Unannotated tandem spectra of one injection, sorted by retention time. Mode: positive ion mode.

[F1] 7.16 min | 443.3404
443.3361 (999)  423.3189 (100)  417.3433 (104)  409.3360 (114)  314.1430 (100)
263.2410 (112)  205.1944 (106)  193.1695 (111)  159.1176 (159)  149.0959 (101)
145.0765 (132)  136.1239 (145)  109.1184 (104)  107.0864 (156)

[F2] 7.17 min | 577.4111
577.4158 (207)  575.4074 (338)  562.7094 (117)  511.1946 (127)  401.3708 (113)
398.4009 (183)  398.3539 (320)  397.3481 (999)  385.3270 (109)  365.3342 (119)
321.1842 (107)  210.0561 (111)  148.0661 (143)  133.0839 (127)

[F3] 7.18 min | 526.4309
511.4307 (689)  510.3993 (654)  509.4102 (999)  485.3456 (597)  440.3236 (597)
337.2321 (769)  329.2332 (700)  289.1418 (620)  260.0927 (941)  225.0745 (666)
208.1069 (643)  197.0911 (586)  133.0954 (597)  131.0868 (700)

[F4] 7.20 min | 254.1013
254.1008 (999)  239.1568 (273)  237.2219 (257)  233.2001 (339)  219.1222 (180)
211.1411 (142)  211.1209 (355)  194.0800 (229)  189.0171 (344)  173.1214 (158)
172.0966 (819)  158.1713 (38)  131.0733 (284)  81.0729 (502)

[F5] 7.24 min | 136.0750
136.0738 (999)  117.9596 (101)

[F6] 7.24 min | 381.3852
381.3877 (999)  379.2517 (217)  364.3208 (327)  363.2993 (255)  362.3447 (217)
340.3138 (247)  330.2410 (259)  310.3075 (213)  235.1840 (221)  222.1879 (280)
212.1565 (272)  195.1202 (370)  175.1154 (213)  127.1494 (247)

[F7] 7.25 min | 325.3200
325.3196 (999)  323.3113 (323)  316.8099 (224)  303.3079 (373)  296.6791 (249)
282.3202 (239)  281.2922 (244)  264.1682 (209)  247.1160 (209)  227.0657 (283)
207.1819 (229)  127.0777 (283)  119.0808 (199)  115.0924 (323)

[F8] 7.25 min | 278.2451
233.0758 (389)  220.1743 (310)  219.1731 (982)  219.0458 (504)  217.1930 (495)
210.1486 (486)  207.1246 (451)  195.1369 (354)  191.1443 (486)  152.0556 (663)
149.0256 (999)  111.1153 (495)  95.0882 (310)  85.0996 (424)

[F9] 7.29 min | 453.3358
453.3306 (999)  435.3262 (146)  416.3189 (122)  283.1988 (133)  233.1559 (206)
229.1650 (129)  217.1603 (139)  209.0745 (116)  206.1653 (167)  205.1566 (156)
195.1865 (139)  187.1501 (184)  182.1109 (137)  119.0871 (174)

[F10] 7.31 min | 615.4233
615.4247 (999)  613.4164 (113)  613.3044 (126)  516.7611 (99)  480.3519 (108)
438.3398 (102)  411.3459 (112)  405.2516 (101)  403.2489 (108)  401.2791 (106)
296.2267 (101)  204.1876 (108)  143.0648 (110)  95.0822 (101)

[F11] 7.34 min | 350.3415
350.3385 (999)  333.3089 (345)  331.2808 (262)  331.2555 (239)  314.1635 (281)
292.3208 (239)  245.1561 (262)  243.8038 (239)  237.2364 (336)  233.1901 (235)
219.2126 (253)  206.0435 (230)  186.9964 (309)  91.0581 (244)

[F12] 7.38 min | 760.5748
760.5773 (999)  757.4567 (99)  743.5470 (112)  578.4694 (101)  493.2908 (105)
484.2363 (108)  433.3700 (108)  377.3473 (110)  207.1751 (139)  177.1118 (146)
165.9299 (105)  141.1659 (117)  99.0799 (121)  97.1049 (99)

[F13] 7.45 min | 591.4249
591.4313 (131)  589.4279 (999)  429.3731 (45)  412.3648 (159)  411.3592 (337)

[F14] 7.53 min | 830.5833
830.5861 (622)  685.3733 (141)  477.3300 (143)  437.3155 (135)  369.2579 (113)
364.1600 (135)  295.1252 (135)  261.1865 (145)  199.1693 (987)  171.1374 (999)
170.9019 (115)  145.0843 (129)  133.0856 (129)  131.0728 (113)

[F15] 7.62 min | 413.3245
413.3219 (999)  411.3795 (134)  411.3359 (177)  385.3462 (93)  372.2292 (97)
349.3470 (95)  348.3370 (106)  311.2005 (103)  187.1490 (113)  172.1207 (97)
168.1195 (111)  161.1354 (97)  117.0679 (95)  95.0841 (92)

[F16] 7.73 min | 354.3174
354.3227 (839)  337.3297 (433)  331.3027 (999)  320.2567 (366)  319.3296 (420)
313.2899 (773)  177.1675 (400)  147.0851 (380)  132.0900 (380)  131.0913 (526)
123.1146 (426)  117.0776 (466)  113.0741 (386)  99.0612 (639)

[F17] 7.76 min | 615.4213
615.4199 (999)  613.2682 (81)  612.4041 (87)  609.2376 (87)  608.2762 (91)
506.1530 (76)  485.3792 (92)  431.3363 (81)  428.1874 (76)  412.3616 (76)
317.1787 (72)  283.0509 (76)  171.1410 (78)  168.1140 (72)

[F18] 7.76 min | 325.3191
325.3205 (999)  285.2784 (953)  282.2988 (245)  267.2695 (476)  242.2046 (362)
209.1890 (253)  199.1025 (270)  173.1365 (253)  125.0986 (291)  123.1142 (637)
112.1125 (228)  109.1037 (396)  89.0581 (240)  82.9916 (303)

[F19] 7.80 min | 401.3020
401.3025 (999)  399.3674 (155)  399.2930 (152)  394.7330 (81)  360.3088 (75)
315.2000 (85)  233.0654 (81)  163.1529 (74)  149.1343 (76)  144.9847 (86)
141.1564 (75)  138.0977 (98)  124.0892 (75)  111.0811 (125)

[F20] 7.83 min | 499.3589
499.3596 (999)  497.3554 (167)  497.2840 (145)  461.3320 (82)  458.3220 (62)
457.3217 (236)  456.3571 (78)  455.3433 (78)  445.3694 (75)  324.3187 (57)
275.2742 (75)  238.0696 (63)  184.8887 (82)  97.1067 (77)

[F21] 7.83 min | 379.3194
377.3320 (458)  377.3033 (587)  363.3264 (793)  361.3110 (999)  333.3048 (549)
332.2870 (694)  326.0216 (450)  302.3096 (511)  194.1648 (564)  164.9579 (473)
151.0976 (519)  149.1318 (465)  138.1326 (473)  83.0863 (442)

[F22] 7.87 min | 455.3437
453.3351 (807)  439.3401 (646)  438.3476 (999)  437.3387 (946)  435.3134 (938)
415.3197 (753)  260.2386 (530)  229.1930 (638)  227.1838 (561)  189.1654 (538)
186.1349 (507)  121.0974 (500)  119.0886 (607)  107.0870 (623)

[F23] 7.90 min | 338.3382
338.3405 (999)  322.1626 (207)  320.2954 (203)  320.0855 (223)  317.1861 (211)
297.2145 (227)  212.1982 (223)  209.1882 (223)  200.9520 (256)  139.1491 (268)
108.0591 (203)  100.0695 (260)  83.0499 (207)  81.0688 (215)

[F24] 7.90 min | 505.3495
505.3420 (555)  487.3408 (509)  465.3310 (764)  463.3133 (999)  447.3868 (411)
443.3108 (856)  401.2446 (392)  399.3671 (385)  199.1328 (385)  193.0496 (359)
165.0546 (392)  155.0947 (424)  133.0853 (379)  111.0431 (379)

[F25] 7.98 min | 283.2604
265.2461 (694)  247.2450 (999)  243.2314 (532)  214.1454 (523)  200.1359 (504)
199.2022 (514)  162.0615 (542)  157.1188 (580)  139.1104 (571)  129.0901 (561)
125.0947 (571)  101.0622 (571)  97.0974 (675)  95.0852 (495)

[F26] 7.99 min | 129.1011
129.1001 (999)  129.0653 (244)  128.1049 (401)  128.0351 (79)

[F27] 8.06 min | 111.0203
100.0147 (917)  97.0035 (999)  87.9997 (966)

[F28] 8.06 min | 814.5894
814.5786 (637)  812.6285 (260)  811.9995 (294)  434.3660 (240)  432.3463 (245)
401.2358 (264)  368.3735 (284)  337.2179 (245)  290.1810 (274)  243.1925 (269)
200.1746 (318)  199.1713 (999)  191.1387 (269)  177.1163 (274)

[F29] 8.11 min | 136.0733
136.0755 (999)  117.9569 (405)

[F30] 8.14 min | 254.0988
254.0977 (514)  239.1472 (326)  235.1426 (391)  219.1265 (405)  212.1519 (348)
194.0733 (348)  185.1326 (319)  173.1005 (507)  172.0945 (999)  129.1312 (709)
125.0276 (413)  111.1165 (319)  87.0393 (290)  80.9346 (290)

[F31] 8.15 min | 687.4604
687.4619 (999)  489.3188 (82)  417.3328 (78)  360.2197 (82)  320.2896 (95)
315.2875 (78)  277.2166 (94)  248.1966 (82)  235.1272 (102)  227.0788 (89)
224.0630 (89)  166.1215 (81)  111.0725 (107)  87.0560 (79)

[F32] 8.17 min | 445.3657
445.3623 (999)  443.3527 (260)  429.3718 (184)  427.3576 (332)  411.3686 (209)
247.2401 (253)  237.1680 (234)  193.1213 (182)  185.1325 (319)  145.1035 (269)
123.1182 (266)  117.0104 (175)  109.1036 (182)  85.0988 (216)

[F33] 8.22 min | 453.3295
453.3306 (999)  451.3672 (180)  451.3110 (223)  443.7645 (147)  437.3422 (154)
413.2691 (130)  387.3638 (126)  367.8132 (150)  279.1728 (126)  181.1289 (126)
135.1181 (197)  109.0996 (195)  97.1044 (165)  80.9720 (128)

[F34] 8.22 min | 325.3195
325.3208 (999)  304.2891 (213)  303.2981 (225)  301.6798 (174)  268.2627 (276)
265.1425 (208)  240.9982 (179)  240.8994 (221)  234.9014 (191)  213.1867 (242)
203.0994 (259)  187.1259 (213)  137.1385 (310)  123.1162 (200)

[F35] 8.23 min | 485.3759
483.3861 (333)  483.3406 (999)  467.3477 (360)  446.2957 (493)  445.3075 (433)
443.2846 (406)  439.3292 (446)  435.3529 (333)  352.2341 (373)  272.3322 (360)
266.2184 (439)  251.1808 (379)  238.1517 (333)  205.2015 (340)

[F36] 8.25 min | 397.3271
397.3257 (999)  395.3970 (294)  380.3410 (360)  350.3372 (360)  320.3289 (314)
217.1989 (416)  215.1913 (289)  206.0025 (294)  202.0890 (350)  189.1548 (284)
159.1195 (345)  151.0701 (314)  122.9287 (279)  85.1042 (335)

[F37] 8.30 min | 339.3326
339.3334 (999)  330.6783 (325)  323.2368 (308)  321.3273 (360)  292.6896 (412)
261.2523 (285)  232.1273 (308)  193.2121 (296)  167.1374 (331)  151.1140 (308)
139.0237 (383)  124.1196 (407)  97.0593 (296)  95.0833 (418)

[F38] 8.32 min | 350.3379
350.3372 (999)  336.3130 (129)  333.2174 (123)  324.7182 (142)  321.3174 (129)
308.3319 (144)  292.8017 (152)  288.8518 (126)  230.1323 (136)  212.0788 (155)
185.0752 (165)  179.1327 (147)  121.0992 (142)  95.0832 (123)

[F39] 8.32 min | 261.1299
261.1281 (999)  246.1766 (92)  221.1287 (170)  219.0934 (126)  201.1064 (105)
184.0964 (177)  157.1013 (224)  143.8589 (17)  137.0568 (17)

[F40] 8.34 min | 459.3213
459.3211 (999)  457.3628 (267)  457.3274 (124)  443.3561 (135)  441.3594 (126)
439.3566 (232)  412.3604 (193)  308.1795 (120)  243.2069 (116)  193.1326 (176)
177.1564 (122)  168.0671 (112)  167.0942 (129)  104.9874 (122)

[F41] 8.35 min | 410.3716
410.3666 (999)  408.3386 (549)  377.3256 (633)  376.3194 (739)  347.3303 (480)
341.2435 (503)  340.3003 (488)  304.2516 (450)  300.2387 (541)  250.1811 (442)
237.1983 (473)  221.1679 (496)  123.1187 (458)  97.1007 (663)

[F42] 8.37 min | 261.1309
261.1313 (999)  238.0058 (93)  214.1003 (147)  201.1361 (150)  184.0960 (86)
136.0866 (163)  114.0662 (29)

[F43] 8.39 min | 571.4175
571.4177 (999)  569.4548 (45)  569.3810 (70)  541.5091 (45)  536.9938 (46)
488.3667 (50)  388.3290 (67)  285.2757 (62)  284.8199 (45)  267.2659 (183)
264.1994 (48)  232.1318 (48)  163.0689 (52)  89.0582 (43)

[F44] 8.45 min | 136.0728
136.0758 (999)  119.0587 (247)  117.9725 (101)  109.0768 (240)

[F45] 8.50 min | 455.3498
455.3482 (999)  453.3611 (70)  453.3356 (145)  437.3868 (70)  413.2708 (89)
376.3409 (70)  375.3542 (67)  324.8823 (80)  273.0268 (87)  232.9781 (68)
210.1942 (67)  203.1121 (67)  199.1113 (70)  177.1308 (75)

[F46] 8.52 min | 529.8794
521.3644 (571)  513.4669 (466)  487.3640 (721)  486.3532 (436)  402.3032 (428)
396.2487 (473)  395.2244 (999)  392.7461 (413)  371.2702 (699)  314.2418 (428)
301.1919 (436)  232.1202 (526)  221.1455 (458)  144.0809 (451)

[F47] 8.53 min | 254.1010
254.0999 (999)  239.1547 (259)  237.1389 (293)  214.1153 (398)  200.0945 (398)
194.0770 (175)  183.1534 (280)  181.1383 (210)  173.0977 (251)  172.0950 (356)
170.0922 (182)  153.9612 (405)  91.9617 (412)  87.0417 (147)

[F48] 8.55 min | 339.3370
339.3382 (999)  337.2613 (320)  322.3111 (343)  322.2611 (343)  320.0805 (320)
297.3536 (378)  266.1978 (285)  199.0077 (308)  191.9006 (302)  181.9205 (314)
155.1254 (424)  154.1192 (285)  137.1303 (331)  109.0998 (348)

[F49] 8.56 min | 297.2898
297.2926 (999)  286.1771 (303)  257.2446 (320)  226.9605 (325)  212.0895 (337)
210.8261 (462)  197.1609 (257)  184.8850 (594)  155.0784 (263)  145.1245 (354)
139.9890 (320)  127.1133 (268)  125.1306 (308)  112.0791 (400)

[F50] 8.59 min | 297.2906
297.2912 (999)  295.2742 (247)  288.2064 (381)  279.2213 (274)  257.2789 (279)
250.9687 (365)  239.2380 (220)  184.8865 (269)  175.0968 (279)  165.0354 (247)
162.9071 (269)  139.9926 (231)  135.1054 (236)  124.0876 (247)

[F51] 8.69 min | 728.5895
728.5914 (999)  702.9547 (330)  686.4407 (502)  685.4422 (811)  602.0572 (314)
468.3753 (424)  340.3392 (298)  322.2079 (387)  237.1576 (361)  155.1776 (319)
133.1006 (288)  133.0871 (607)  132.0744 (303)  86.0965 (303)

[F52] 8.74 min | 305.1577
305.1581 (999)  295.6864 (189)  270.9156 (117)  249.1420 (136)  249.0259 (132)
245.9358 (19)  239.0934 (204)  236.8912 (124)  200.8688 (185)  172.1183 (287)
132.1772 (19)  82.9472 (147)  80.9476 (189)

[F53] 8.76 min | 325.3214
325.3204 (999)  304.6850 (148)  294.0715 (173)  286.2821 (142)  270.2680 (179)
241.0403 (164)  239.2379 (142)  238.8875 (226)  227.2092 (148)  210.0474 (142)
189.0470 (167)  161.1027 (186)  143.1172 (152)  89.0603 (164)

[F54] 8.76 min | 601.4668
601.4673 (999)  599.8998 (71)  599.2550 (94)  598.5106 (74)  524.4581 (73)
464.3348 (76)  463.4185 (64)  345.2199 (64)  285.1832 (67)  265.8282 (64)
258.8181 (68)  235.1258 (65)  144.0798 (77)  103.0738 (64)

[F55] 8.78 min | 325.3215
325.3205 (999)  315.2366 (144)  295.1771 (158)  294.6786 (176)  294.1840 (126)
293.6898 (135)  293.1770 (454)  285.2771 (123)  285.1865 (217)  261.8945 (129)
261.1807 (141)  165.0480 (138)  141.9849 (129)  116.9747 (129)

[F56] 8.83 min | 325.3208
325.3224 (999)  315.2257 (172)  311.0917 (184)  305.1867 (151)  295.1837 (197)
285.6833 (194)  261.9007 (169)  250.0494 (154)  201.1645 (181)  200.8601 (154)
158.9697 (224)  157.1301 (163)  136.0786 (237)  130.1075 (206)

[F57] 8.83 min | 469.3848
469.3841 (999)  466.4961 (71)  466.3543 (68)  404.9632 (90)  368.2505 (74)
355.2954 (74)  324.1480 (70)  323.7973 (68)  286.0430 (87)  265.1508 (76)
232.8992 (107)  195.1253 (76)  148.0079 (77)  97.1071 (104)

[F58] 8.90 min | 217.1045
217.1049 (999)  203.1035 (157)  157.0811 (148)  148.0344 (148)  105.9311 (173)
97.8982 (173)  95.0569 (103)  90.9788 (177)  80.9457 (103)

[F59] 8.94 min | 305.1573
305.1573 (999)  303.0957 (91)  289.2529 (110)  287.1468 (102)  264.2578 (120)
249.1352 (87)  245.1751 (151)  234.0900 (95)  220.1559 (97)  191.1492 (131)
185.8890 (100)  169.1030 (95)  153.1259 (120)  145.9614 (141)

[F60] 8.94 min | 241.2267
241.2268 (999)  226.1850 (140)  202.1413 (165)  201.1193 (279)  199.1055 (144)
198.2251 (203)  186.2198 (161)  182.0651 (152)  181.0096 (186)  174.9544 (360)
174.9333 (148)  142.1624 (195)  124.0918 (161)  107.9625 (174)

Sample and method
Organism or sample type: Homo sapiens
Mass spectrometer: maXis
Preparation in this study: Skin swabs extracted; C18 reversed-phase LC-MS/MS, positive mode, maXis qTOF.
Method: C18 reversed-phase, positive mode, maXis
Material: skin swab
Project: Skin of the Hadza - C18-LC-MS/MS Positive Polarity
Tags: food, honey, plants, environment
